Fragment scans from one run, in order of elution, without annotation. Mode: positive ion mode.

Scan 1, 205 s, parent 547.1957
233.0784|10
337.1042|100
338.1103|20
339.1071|5

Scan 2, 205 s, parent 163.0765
105.0351|100
105.0674|33
106.0368|54
117.0686|44
140.0039|30

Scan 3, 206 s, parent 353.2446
195.1016|3
217.0816|4
235.0948|12
251.1783|3
293.1423|3
307.1420|9
333.1910|4
334.2054|3
335.2026|5
335.2381|11
336.2157|4
351.1909|23
351.2161|34
353.2436|100

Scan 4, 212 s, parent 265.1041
105.0699|5
121.0709|5
125.0530|5
137.0925|6
149.0603|5
176.1489|6
189.1440|6
209.1102|7
210.9958|6
211.9754|7
247.1254|14
247.1873|6
263.1270|6
265.1053|100

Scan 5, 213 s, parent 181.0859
89.0254|20
95.9756|16
99.0409|6
105.0336|86
121.1022|14
123.0465|100
125.0644|17
145.0883|14
152.1204|7
159.9622|13
163.0797|29
163.1003|18
164.0829|20
164.1042|20

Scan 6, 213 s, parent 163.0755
105.0367|74
107.0394|15
122.0909|4
131.0528|11
163.0782|100

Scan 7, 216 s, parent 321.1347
109.0987|42
113.0643|100
151.0794|42
178.9919|44
179.1188|41
220.9265|45
241.1093|48
279.9443|39
283.1641|44
285.0988|50
295.1485|43
305.2209|38
319.1540|41
319.2227|40

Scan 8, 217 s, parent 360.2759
139.1165|6
163.0419|6
163.0759|51
172.1331|8
174.1471|19
198.1447|6
210.1509|6
244.1284|8
246.1739|11
289.1039|5
342.2605|11
343.2647|6
358.2643|20
360.2710|100

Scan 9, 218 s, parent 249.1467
150.8390|5
153.0895|5
161.0633|4
161.1419|5
165.0628|6
165.1226|5
171.1053|5
173.0713|5
181.1263|5
205.1394|5
230.1292|5
232.1619|5
233.1394|5
249.1436|100

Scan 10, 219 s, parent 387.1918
86.0625|28
105.0629|18
137.0545|18
152.0645|20
162.0478|19
189.1299|21
200.1646|35
229.0784|19
243.1002|20
257.1527|21
273.0936|18
298.1674|19
371.2499|18
387.1950|100

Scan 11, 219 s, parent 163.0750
84.9564|20
89.0577|11
99.0811|21
105.0306|100
122.0975|35
144.1089|21

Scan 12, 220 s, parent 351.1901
125.0877|16
169.0683|26
194.0498|20
201.0620|23
211.1422|20
240.0893|17
265.1274|17
290.1212|16
293.1323|16
315.1281|18
315.1783|27
349.1606|100
349.1953|100
349.2307|24

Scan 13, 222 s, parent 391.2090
114.1299|7
151.0602|5
233.0784|14
235.0152|6
245.1347|6
247.1320|5
261.0973|5
276.1678|7
279.1057|6
373.1667|6
373.1981|6
389.1994|29
389.2512|100
391.2032|45

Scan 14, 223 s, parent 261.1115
86.0637|5
87.0451|5
89.1035|4
105.0515|4
114.1299|4
119.0917|4
128.1051|4
132.0765|4
188.1021|4
201.0934|4
213.9744|5
219.1444|4
245.1108|4
261.1140|100

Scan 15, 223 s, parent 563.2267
233.0818|7
247.1023|7
249.0818|15
249.1205|12
249.1509|9
251.1357|9
252.1255|8
294.1869|6
337.0638|35
337.1075|100
338.1007|15
365.1360|50
366.1318|12
561.2598|8

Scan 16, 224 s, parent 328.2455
130.1279|96
141.0928|52
163.0732|86
170.1228|56
173.0957|71
184.1317|50
202.1483|53
267.1494|52
282.1995|53
291.1806|96
293.2140|94
309.1861|100
310.1744|50
326.1986|70

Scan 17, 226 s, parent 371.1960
115.0750|11
167.0782|11
179.1241|11
182.1225|15
200.0787|17
200.0972|14
201.0972|28
202.1111|12
228.1535|12
255.1627|11
353.2323|15
369.2112|13
369.2297|18
371.1970|100

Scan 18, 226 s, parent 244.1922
97.0643|35
99.0479|52
99.0779|37
101.0581|30
145.0885|34
171.1227|39
173.1270|64
189.0180|35
207.1414|65
209.1386|42
209.1585|60
226.1191|43
226.1828|100
242.1776|33

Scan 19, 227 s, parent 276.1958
105.0712|39
148.0523|10
189.1068|10
200.2077|11
201.1042|11
232.1321|9
232.1731|11
234.1738|17
253.0425|12
257.2445|15
258.0916|11
260.2072|41
274.2370|35
276.1930|100

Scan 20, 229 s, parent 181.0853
91.0603|24
111.0487|52
123.0386|68
125.1007|69
135.0875|94
163.0739|100
164.0761|35
172.2229|62

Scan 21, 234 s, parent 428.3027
116.0714|100
118.0802|33
125.0958|28
189.1156|26
214.1191|19
233.0750|27
335.2032|21
335.2252|23
365.2248|20
410.2854|44
411.2865|21
412.2805|20
426.2271|27
428.3010|97

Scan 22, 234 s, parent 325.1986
99.1091|26
183.1053|26
195.0867|24
197.0951|23
209.1652|25
214.1035|23
246.1546|24
289.1817|70
307.1938|100
308.1785|24
309.2007|36
323.1037|25
323.1671|38
325.1963|99

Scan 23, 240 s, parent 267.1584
95.0788|5
149.0837|7
149.1328|6
159.1087|5
181.1281|6
215.0227|7
220.0533|6
221.1523|6
221.1929|5
223.0905|5
249.1594|8
251.1564|11
251.1972|9
267.1555|100

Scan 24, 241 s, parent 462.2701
100.0399|10
118.0541|40
119.0726|9
130.0537|8
180.0957|10
186.0841|8
225.1044|8
255.1464|9
261.1101|45
262.1086|15
290.1840|9
460.2522|11
460.2868|15
462.2701|100

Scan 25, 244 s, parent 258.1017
105.0161|18
105.0345|38
160.9942|27
163.0779|100
164.0814|57
165.0893|21
178.9976|25
197.0138|20
215.0239|51
215.1447|12
239.1503|16
240.1572|15
240.1796|18
258.0998|50

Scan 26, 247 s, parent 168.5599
105.0330|100
106.0368|23
109.1184|7
111.9925|30
160.9884|19
166.0522|28

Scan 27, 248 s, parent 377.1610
105.0329|10
160.9826|14
178.9983|28
191.0548|8
197.0111|15
198.0872|8
215.0280|14
258.1026|100
277.0678|15
295.0896|19
313.1029|14
358.2438|9
359.2199|9
375.2002|19

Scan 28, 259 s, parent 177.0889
93.0633|9
177.0900|100

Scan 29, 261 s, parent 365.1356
91.0538|3
99.0822|2
119.0871|2
139.1100|4
205.0826|3
247.0652|3
277.2053|3
278.2169|2
285.1069|2
295.2288|4
300.2038|3
363.2168|3
363.2546|2
365.1348|100

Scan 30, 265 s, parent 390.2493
88.0414|2
97.1037|2
100.0418|14
102.0522|2
110.1041|2
112.0417|4
118.0502|44
130.0512|9
148.0640|3
149.0199|2
189.1096|2
254.1229|2
388.2898|2
390.2493|100

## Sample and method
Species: Homo sapiens
Instrument: maXis
This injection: extract: 80% methanol; method: reverse phase C18, positive ESI, maXis II; material: skin swab; treatment: decomposition of donor body outdoors; clinical group: deceased
Title: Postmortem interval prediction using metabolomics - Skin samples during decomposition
